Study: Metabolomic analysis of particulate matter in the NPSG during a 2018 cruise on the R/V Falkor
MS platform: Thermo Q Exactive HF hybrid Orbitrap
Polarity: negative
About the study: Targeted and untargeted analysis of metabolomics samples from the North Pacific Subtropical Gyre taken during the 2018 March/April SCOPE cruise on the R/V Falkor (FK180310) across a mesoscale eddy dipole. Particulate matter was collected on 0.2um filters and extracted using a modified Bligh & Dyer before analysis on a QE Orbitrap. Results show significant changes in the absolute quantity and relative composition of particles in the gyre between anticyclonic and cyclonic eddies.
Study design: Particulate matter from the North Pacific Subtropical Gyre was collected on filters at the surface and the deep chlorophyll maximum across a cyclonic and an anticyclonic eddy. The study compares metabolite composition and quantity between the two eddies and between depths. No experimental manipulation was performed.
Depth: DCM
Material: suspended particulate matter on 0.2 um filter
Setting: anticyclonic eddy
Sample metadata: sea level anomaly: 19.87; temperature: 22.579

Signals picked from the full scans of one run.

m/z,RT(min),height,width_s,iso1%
129.018,16.39,1.6e5,15,-
155.071,16.39,9.8e4,7,-
156.056,16.41,8.5e4,7,-
92.024,16.43,5.9e5,10,-
163.062,16.43,5.7e5,19,-
60.967,16.43,5.4e5,7,-
122.035,16.43,5.0e5,15,-
150.066,16.43,3.8e5,9,-
149.046,16.43,2.3e5,8,-
134.981,16.43,2.1e5,32,-
123.019,16.43,1.4e5,5,-
133.059,16.43,1.4e5,21,-
60.974,16.44,1.6e5,26,-
101.023,16.44,1.3e5,6,-
202.073,16.46,1.7e5,13,-
125.899,16.47,1.6e5,23,-
134.071,16.47,1.1e5,13,-
256.947,16.47,8.8e4,7,-
81.045,16.49,4.8e5,29,-
95.024,16.49,4.3e5,28,-
110.035,16.49,4.2e5,11,-
69.008,16.49,2.1e5,14,-
110.024,16.49,8.1e4,6,-
259.119,16.50,1.4e5,77,-
152.917,16.50,7.6e4,21,-
146.024,16.52,7.3e4,7,-
60.974,16.53,1.5e5,31,-
134.035,16.55,5.4e5,4,-
116.024,16.55,1.7e5,15,-
108.056,16.55,1.6e5,7,-
143.070,16.55,1.3e5,16,-
188.057,16.55,1.2e5,12,-
87.019,16.55,9.2e4,27,-
273.134,16.55,7.6e4,9,-
113.060,16.55,7.3e4,10,-
82.040,16.57,4.1e5,17,-
125.035,16.57,2.6e5,21,-
99.019,16.57,2.6e5,19,-
108.019,16.57,2.5e5,6,-
60.957,16.57,2.1e5,4,-
61.027,16.60,2.9e5,26,-
227.325,16.61,1.7e5,34,-
80.011,16.61,1.3e5,12,-
243.124,16.63,7.6e4,7,-
60.967,16.64,4.9e5,4,-
60.869,16.64,4.9e5,7,-
61.017,16.64,4.5e5,5,-
117.018,16.64,1.6e5,67,-
60.870,16.66,4.2e5,14,-
60.974,16.66,1.1e5,7,-
155.071,16.67,9.2e4,7,-
273.134,16.67,8.2e4,5,-
187.062,16.69,3.5e5,11,-
119.024,16.69,2.0e5,9,-
228.089,16.69,1.4e5,9,-
110.043,16.69,1.2e5,7,-
213.073,16.69,1.1e5,21,-
98.966,16.72,2.9e5,57,-
61.027,16.72,2.8e5,6,-
206.952,16.72,1.5e5,13,-
172.062,16.74,2.7e5,11,-
173.104,16.74,1.3e5,21,-
120.019,16.74,1.2e5,9,-
174.078,16.74,9.0e4,13,-
160.051,16.75,2.4e5,19,-
227.329,16.75,1.3e5,20,-
213.149,16.75,7.4e4,9,-
65.013,16.77,5.2e5,5,-
215.092,16.77,1.6e5,15,-
346.872,16.80,1.3e5,16,-
97.065,16.80,9.7e4,19,-
214.933,16.80,8.1e4,10,-
94.913,16.81,1.7e5,30,-
348.870,16.81,1.2e5,15,-
61.011,16.83,1.7e5,6,-
198.955,16.83,9.0e4,26,-
107.024,16.85,4.6e5,13,-
61.027,16.85,2.5e5,7,-
210.078,16.85,1.3e5,16,-
60.975,16.85,1.2e5,7,-
113.034,16.85,1.0e5,7,-
139.050,16.85,9.8e4,8,-
102.988,16.85,9.0e4,15,-
191.093,16.85,8.6e4,16,-
157.051,16.86,3.9e5,6,-
90.009,16.86,3.2e5,7,-
152.917,16.86,8.4e4,7,-
60.974,16.89,1.9e5,43,-
227.322,16.89,1.3e5,22,-
60.870,16.92,5.6e5,16,-
249.970,16.92,1.3e5,35,-
227.326,16.97,1.8e5,17,-
129.091,16.97,1.1e5,36,-
61.017,16.99,3.7e5,11,-
187.097,16.99,6.5e4,7,-
198.078,17.02,2.1e5,13,-
116.024,17.02,1.9e5,13,-
85.028,17.02,1.6e5,13,-
119.060,17.02,1.4e5,12,-
280.906,17.02,1.0e5,22,-
